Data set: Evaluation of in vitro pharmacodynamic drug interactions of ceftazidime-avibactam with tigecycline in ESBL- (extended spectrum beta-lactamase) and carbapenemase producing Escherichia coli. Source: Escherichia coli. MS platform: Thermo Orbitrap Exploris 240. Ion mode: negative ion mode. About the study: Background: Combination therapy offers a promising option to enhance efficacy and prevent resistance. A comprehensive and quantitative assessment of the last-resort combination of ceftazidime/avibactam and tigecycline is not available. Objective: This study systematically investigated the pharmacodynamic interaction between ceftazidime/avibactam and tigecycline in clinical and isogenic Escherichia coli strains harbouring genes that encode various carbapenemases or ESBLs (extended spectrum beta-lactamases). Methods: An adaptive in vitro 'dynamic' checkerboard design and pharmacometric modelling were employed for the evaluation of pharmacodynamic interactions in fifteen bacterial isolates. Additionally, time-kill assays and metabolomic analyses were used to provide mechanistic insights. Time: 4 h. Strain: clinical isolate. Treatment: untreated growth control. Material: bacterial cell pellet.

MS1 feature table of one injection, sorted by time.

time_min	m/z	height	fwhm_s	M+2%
14.74	151.1210	1.0e5	4	-
14.74	385.0175	8.8e4	8	-
14.78	141.0171	1.7e6	8	-
14.78	346.0273	7.4e4	33	-
14.82	630.1038	1.0e5	6	-
14.84	579.0272	8.7e5	6	4
14.84	402.9956	2.5e5	7	-
14.84	601.0092	1.6e5	6	-
14.84	300.0011	8.8e4	6	-
14.84	638.9649	7.5e4	6	-
14.85	61.0182	2.0e6	3	-
14.85	289.0102	1.5e5	6	-
14.89	61.0182	1.9e6	5	-
14.91	106.0412	3.4e5	3	-
14.94	156.9911	3.3e5	4	-
14.95	682.6700	9.2e4	6	-
15.02	83.0252	4.9e5	27	-
15.03	61.0182	1.9e6	3	-
15.03	355.9785	8.6e4	30	-
15.04	141.0171	1.8e6	20	-
15.05	61.0181	2.0e6	3	-
15.05	73.0296	4.8e5	11	-
15.05	314.9307	9.4e4	48	-
15.06	763.6963	2.3e5	6	-
15.06	66.1855	8.9e4	4	-
15.06	112.9374	7.4e4	5	-
15.10	288.9091	1.3e5	61	-
15.13	66.2413	1.1e5	4	-
15.15	61.0182	2.1e6	5	-
15.15	73.0296	4.7e5	7	-
15.15	628.6363	1.4e5	9	-
15.16	141.0171	1.8e6	6	-
15.16	155.0019	8.1e5	117	-
15.16	636.6231	2.1e5	9	-
15.16	222.9682	8.0e4	14	-
15.16	236.9881	7.9e4	4	-
15.17	606.6546	9.7e5	8	-
15.17	614.6412	5.0e5	8	-
15.17	106.0412	3.8e5	3	-
15.17	625.6323	3.7e5	8	-
15.17	617.6453	3.7e5	9	-
15.17	191.0199	3.7e5	5	-
15.17	66.1855	3.5e5	7	-
15.17	65.0146	2.4e5	35	-
15.17	205.0355	2.2e5	6	-
15.17	66.2413	1.4e5	4	-
15.17	644.6101	1.1e5	8	-
15.17	633.6192	8.1e4	9	-
15.17	135.8949	7.5e4	13	-
15.18	61.0181	2.1e6	8	-
15.18	83.0252	5.6e5	34	-
15.18	134.8948	5.0e5	26	-
15.18	306.0768	2.2e5	7	-
15.18	220.9711	2.0e5	13	-
15.18	136.8918	1.6e5	18	-
15.18	158.9393	1.3e5	80	-
15.19	121.0297	1.3e5	225	-
15.20	89.0245	3.9e5	13	-
15.22	844.7226	3.7e5	6	-
15.25	73.0296	4.7e5	6	-
15.32	61.0182	1.9e6	4	-
15.32	146.9661	6.1e5	9	-
15.33	106.0412	3.1e5	12	-
15.38	141.0171	1.8e6	5	-
15.38	156.9912	3.1e5	6	-
15.38	779.1938	8.6e4	7	-
15.40	60.0181	9.3e4	3	-
15.42	61.0183	1.8e6	2	-
15.43	141.0171	1.7e6	3	-
15.43	860.2201	3.1e5	7	-
15.45	155.0019	7.8e5	13	-
15.46	61.0181	1.9e6	8	-
15.46	89.0245	3.7e5	12	-
15.46	159.8941	1.1e5	14	-
15.47	179.0383	1.6e5	4	-
15.47	314.9307	9.8e4	33	-
15.48	438.5846	2.5e5	9	-
15.48	160.8929	1.2e5	14	-
15.48	156.8950	1.1e5	13	-
15.48	236.8706	9.2e4	16	-
15.49	313.9312	3.2e5	35	-
15.49	278.0006	2.5e5	36	-
15.49	240.8710	2.4e5	13	-
15.49	162.8937	1.9e5	14	-
15.49	238.8703	1.7e5	14	-
15.49	237.8714	1.6e5	16	-
15.49	239.8716	9.4e4	13	-
15.49	242.8729	9.3e4	14	-
15.50	89.0245	3.8e5	4	-
15.50	560.1450	1.5e5	9	-
15.50	234.8723	1.3e5	15	-
15.51	141.0171	1.7e6	7	-
15.53	560.6467	7.7e4	7	-
15.55	73.0296	4.4e5	5	-
15.56	61.0182	1.8e6	2	-
15.58	89.0245	3.7e5	4	-
15.59	65.0146	2.4e5	38	-
15.60	61.0182	1.8e6	3	-
15.61	141.0171	1.8e6	9	-
15.61	272.8834	3.6e5	61	-
15.66	355.9784	1.0e5	33	-
15.69	286.9121	3.4e5	63	-
15.69	328.9592	8.7e4	35	-
15.71	83.0251	5.0e5	9	-
15.71	232.9248	2.2e5	70	-
15.72	155.0019	8.0e5	10	-
15.72	106.0412	1.8e5	6	-
15.73	61.0181	1.9e6	3	-
15.73	382.5511	1.4e5	26	-
15.77	840.6977	2.7e5	11	-
15.77	524.6265	2.0e5	6	-
15.77	614.1473	1.7e5	6	-
15.78	432.5589	1.8e5	19	-
15.79	83.0251	4.4e5	4	-
15.79	179.0383	1.8e5	21	-
15.80	61.0181	2.0e6	24	-
15.82	134.8948	3.8e5	37	-
15.82	306.0767	3.0e5	7	6
15.82	236.9881	2.5e5	4	-
15.83	133.0143	2.1e6	6	-
15.83	668.1648	1.0e6	5	-
15.83	155.0019	8.1e5	3	-
15.83	191.0199	6.6e5	5	-
15.83	205.0355	3.2e5	6	-
15.83	133.9919	1.1e5	42	-
15.85	73.0295	4.5e5	16	-
15.86	722.1822	1.1e5	7	-
15.91	60.0174	2.2e6	3	-
15.91	657.8334	8.0e4	6	-
15.92	89.0245	4.4e5	21	-
15.94	141.0170	1.7e6	8	-
15.94	156.9911	3.2e5	5	-
15.94	179.0383	1.7e5	4	-
15.95	155.0019	8.0e5	7	-
15.95	278.0007	3.0e5	63	-
16.00	320.0477	8.2e4	27	-
16.02	141.0171	1.7e6	9	-
16.02	678.4963	8.6e4	7	-
16.04	73.0296	4.2e5	10	-
16.04	121.0296	1.4e5	37	-
16.04	355.9785	1.2e5	132	-
16.10	61.0182	1.9e6	3	-
16.10	83.0252	5.5e5	6	-
16.10	106.0412	2.3e5	3	-
16.11	89.0245	4.4e5	6	-
16.13	61.0183	1.9e6	4	-
16.15	61.0182	1.9e6	4	-
16.15	222.9682	1.1e5	34	-
16.16	165.0195	4.5e5	107	-
16.16	719.4994	3.4e5	7	-
16.16	166.9840	2.5e5	178	-
16.16	220.9711	2.2e5	40	-
16.16	665.4818	1.8e5	6	-
16.17	156.9911	3.6e5	5	-
16.17	773.5168	1.1e5	6	-
16.18	141.0171	1.6e6	4	-
16.18	208.9348	1.1e6	158	-
16.18	106.0412	3.7e5	3	-
16.18	209.9344	1.2e5	123	-
16.18	247.9901	9.4e4	70	-
16.19	250.9817	6.5e5	56	-
16.19	235.9538	2.5e5	157	-
16.19	293.0287	9.0e4	28	-
16.20	73.0296	4.4e5	8	-
16.20	210.9318	4.3e5	135	-
16.20	252.9788	2.5e5	50	-
16.20	179.0383	1.7e5	21	-
16.21	134.8948	3.2e5	32	-
16.23	61.0182	1.9e6	4	-
16.24	141.0171	1.6e6	9	-
16.24	89.0245	4.4e5	9	-
16.24	156.9911	3.1e5	22	-
16.24	288.9092	2.2e5	131	-
16.24	328.9593	1.1e5	124	-
16.24	287.9117	8.5e4	124	-
16.26	61.0182	1.8e6	4	-
16.31	116.9287	6.0e5	85	-
16.31	230.5300	9.1e4	11	-
16.37	535.5863	9.6e4	22	-
16.38	116.9287	6.0e5	4	-
16.40	535.0848	2.5e5	22	-
16.41	141.0171	1.4e6	11	-
16.41	65.0146	2.4e5	25	-
16.42	61.0182	1.9e6	6	-
16.42	286.9122	5.1e5	133	-
16.43	89.0245	4.2e5	9	-
16.45	73.0296	4.4e5	11	-
16.46	172.9581	8.5e5	38	-
16.48	61.0182	1.9e6	9	-
16.50	179.0384	1.7e5	13	-
16.51	91.0303	1.4e5	24	-
16.52	73.0296	4.5e5	9	-
16.54	61.9891	1.1e5	2	-
16.54	60.0197	7.4e4	7	-
16.55	350.8611	1.2e5	69	-
16.56	272.8834	7.4e5	98	-
16.56	116.9287	7.1e5	10	-
16.59	141.0171	1.3e6	5	-
16.59	121.0297	1.1e5	11	-
16.60	116.9287	6.9e5	3	-
16.61	237.9532	8.5e4	88	-
16.65	89.0245	4.0e5	11	-
16.67	141.0171	1.3e6	4	-
16.67	155.0019	9.1e5	9	-
16.68	116.9287	7.3e5	5	-
16.68	83.0252	7.1e5	62	-
16.68	106.0412	5.0e5	5	-
16.68	65.0146	3.7e5	56	-
16.68	91.0303	1.3e5	23	-
16.68	364.8899	7.9e4	117	-
16.69	61.0181	1.9e6	3	-
16.69	68.0143	2.0e5	100	-
16.72	61.0182	1.9e6	9	-
16.72	141.0171	1.4e6	10	-
16.75	73.0296	4.4e5	13	-
16.76	89.0245	4.1e5	9	-
16.76	156.9911	3.0e5	23	-
16.78	60.0193	1.0e5	5	-
16.86	61.0182	1.8e6	3	-
16.87	273.8833	1.5e5	76	-
16.89	116.9287	7.7e5	7	-
16.90	314.9307	1.4e5	130	-
16.91	61.0181	1.8e6	3	-
16.91	73.0296	4.5e5	6	-
16.91	89.0245	4.1e5	5	-
16.92	256.9613	8.1e4	130	-
16.94	61.0181	1.8e6	2	-
16.96	61.0182	1.9e6	9	-
16.97	61.0181	1.7e6	3	-
16.97	116.9287	7.3e5	13	-
16.97	179.0384	1.9e5	81	-
17.01	391.9090	9.5e4	116	-
17.03	313.9312	4.3e5	142	-
17.05	141.0171	1.4e6	15	-
17.05	156.9911	2.8e5	14	-
17.06	73.0296	4.5e5	8	-
17.06	60.0180	8.7e4	6	-
17.11	61.0182	1.9e6	5	-
17.13	116.9287	6.2e5	3	-
17.14	73.0296	4.5e5	8	-
17.15	89.0245	4.2e5	13	-
17.16	91.0303	1.3e5	55	-
17.16	75.0088	9.1e4	234	-
17.18	116.9287	6.3e5	13	-
17.19	89.0245	3.9e5	4	-
17.22	61.0182	1.9e6	7	-
17.25	89.0245	4.0e5	4	-
17.27	156.9911	2.9e5	12	-
17.27	127.0015	1.2e5	114	-
17.30	73.0296	4.3e5	9	-
17.31	173.9577	1.1e5	91	-
17.32	61.0182	1.8e6	5	-
17.32	121.0297	1.2e5	97	-
17.33	89.0245	3.9e5	4	-
17.39	61.0182	1.8e6	3	-
17.43	141.0171	1.4e6	25	-
17.46	232.9249	3.6e5	132	-
17.48	73.0296	4.7e5	12	-
17.54	61.0182	1.9e6	4	-
17.58	174.9550	7.3e4	109	-
17.60	156.9911	2.9e5	31	-
17.62	155.0019	9.8e5	71	-
17.63	73.0296	4.6e5	5	-
17.64	141.0171	1.4e6	9	-
17.65	61.0182	1.9e6	4	-
17.69	172.9581	1.1e6	103	-
17.71	61.0182	1.8e6	3	-
17.71	89.0245	4.3e5	6	-
17.74	61.0182	1.9e6	4	-
17.75	141.0171	1.4e6	6	-
17.79	89.0245	4.1e5	4	-
17.80	83.0252	6.4e5	22	-
17.81	61.0182	1.8e6	4	-
17.85	61.0182	1.8e6	4	-
17.88	61.0182	1.9e6	8	-
17.91	134.8948	1.5e5	15	-
17.92	68.0142	1.7e5	6	-
17.92	116.9726	8.1e4	157	-
17.94	83.0251	7.3e5	6	-
17.96	73.0296	4.6e5	4	-
17.98	61.0182	1.9e6	3	-
17.99	68.0143	2.0e5	4	-
18.00	106.0412	9.5e5	3	-
18.01	61.0182	2.0e6	3	-
18.03	61.0182	1.9e6	3	-
18.03	73.0296	4.9e5	7	-
18.03	60.0195	8.3e4	4	-
18.04	116.9287	5.6e5	43	-
18.06	60.0182	8.0e4	4	-
18.07	146.9662	4.6e5	74	-
18.08	65.0146	6.1e5	18	-
18.08	68.0143	2.0e5	6	-
18.08	145.0522	1.1e5	5	-
18.11	61.0182	2.0e6	7	-
18.11	106.0412	1.1e6	6	-
18.11	156.9911	2.3e5	35	-
18.14	167.8369	1.7e5	6	-
18.15	61.0182	1.9e6	3	-
18.21	141.0171	9.1e5	6	-
18.22	167.8369	2.6e5	5	-
18.22	157.1236	8.7e4	29	-
18.25	83.0252	7.9e5	6	-
18.26	106.0412	9.9e5	7	-
18.26	65.0146	5.8e5	6	-
18.26	73.0296	5.1e5	11	-
18.27	61.0182	2.0e6	6	-
18.31	141.0171	8.9e5	3	-
18.32	83.0252	9.4e5	5	-
18.32	167.8369	3.6e5	6	-
18.32	119.0171	2.7e5	13	-
18.32	60.0173	7.9e4	5	-
18.33	73.0296	5.4e5	4	-
18.33	107.0365	1.8e5	3	-
18.33	159.0679	7.3e4	5	-
18.34	116.9287	7.4e5	16	-
18.34	145.0522	1.7e5	3	-
18.34	107.0446	8.2e4	3	-
18.34	131.0365	7.4e4	4	-
18.35	61.0182	2.1e6	7	-
18.37	83.0252	1.1e6	6	-
18.38	141.0171	8.0e5	16	-
18.39	61.0182	2.0e6	3	-
18.40	167.8369	4.2e5	7	-
18.44	106.0412	1.9e6	2	-
18.44	83.0252	1.0e6	3	-
18.44	65.0146	7.1e5	8	-
18.44	186.0788	9.7e4	13	-
18.46	73.0296	6.0e5	8	-
18.47	167.8369	4.4e5	4	-
18.50	61.0182	2.0e6	7	-
18.53	106.0412	1.8e6	3	-
18.53	116.9287	8.1e5	11	-
18.54	73.0296	6.2e5	8	-
18.54	175.0628	7.3e4	11	-
18.55	148.0518	8.5e4	12	-
18.55	122.0362	8.1e4	9	-
18.56	68.0143	3.3e5	12	-
18.57	65.0146	8.5e5	4	-
18.58	83.0252	1.2e6	4	-
18.58	145.0522	1.9e5	11	-
18.58	171.0679	1.7e5	13	-
18.58	150.0675	9.1e4	7	-
18.58	121.0521	7.5e4	12	-
18.59	196.9047	8.2e4	49	-
18.61	196.9103	8.0e4	58	-
18.62	196.9029	1.3e5	38	-
18.64	167.8369	4.8e5	9	-
18.65	116.9287	8.8e5	20	-
18.66	61.0182	2.1e6	3	-
18.67	167.8369	4.3e5	4	-
18.68	141.0171	6.5e5	31	-
18.68	172.9583	4.8e5	5	-
18.71	156.9911	1.5e5	38	-
18.75	73.0296	6.8e5	11	-
18.76	85.9997	1.2e5	74	-
18.77	61.0182	2.1e6	6	-
18.77	134.8949	3.0e5	4	-
18.78	65.0146	8.4e5	12	-
18.78	145.0522	2.7e5	5	-
18.78	124.0518	2.2e5	6	-
18.78	225.0897	1.1e5	4	-
18.78	210.0787	1.1e5	4	-
18.78	131.0365	9.8e4	4	-
18.78	200.0944	8.4e4	3	-
18.78	216.0893	7.6e4	4	-
18.79	61.0182	2.0e6	3	-
18.79	198.0787	1.9e5	4	-
18.79	189.0784	1.4e5	4	-
18.79	213.0896	1.2e5	4	-
18.79	190.0737	1.0e5	4	-
18.79	212.0944	9.6e4	4	-
18.79	202.0737	8.9e4	4	-
18.79	187.0628	8.0e4	5	-
18.79	196.0631	7.7e4	5	-
18.81	61.0182	2.0e6	3	-
18.82	83.0252	1.5e6	4	-
18.83	109.0409	8.7e5	7	-
18.83	91.0303	5.8e5	7	-
18.83	107.0364	5.5e5	6	-
18.83	132.0569	4.0e5	6	-
18.83	130.0412	3.0e5	2	-
18.83	120.0569	2.5e5	9	-
18.83	133.0522	2.1e5	7	-
18.83	148.0519	2.1e5	7	-
18.83	131.0365	2.0e5	2	-
18.83	136.0518	1.9e5	6	-
18.83	105.0460	1.9e5	6	-
18.83	123.0565	1.9e5	6	-
18.83	122.0362	1.6e5	9	-
18.83	150.0675	1.5e5	7	-
18.83	110.0361	1.5e5	7	-
18.83	147.0678	1.5e5	3	-
18.83	144.0569	1.3e5	2	-
18.83	138.0675	1.2e5	7	-
18.83	66.0098	1.1e5	6	-
18.83	107.0252	1.1e5	6	-
18.83	116.0256	1.0e5	2	-
18.83	134.0725	9.7e4	7	-
18.83	96.0568	9.4e4	4	-
18.83	104.0256	8.8e4	6	-
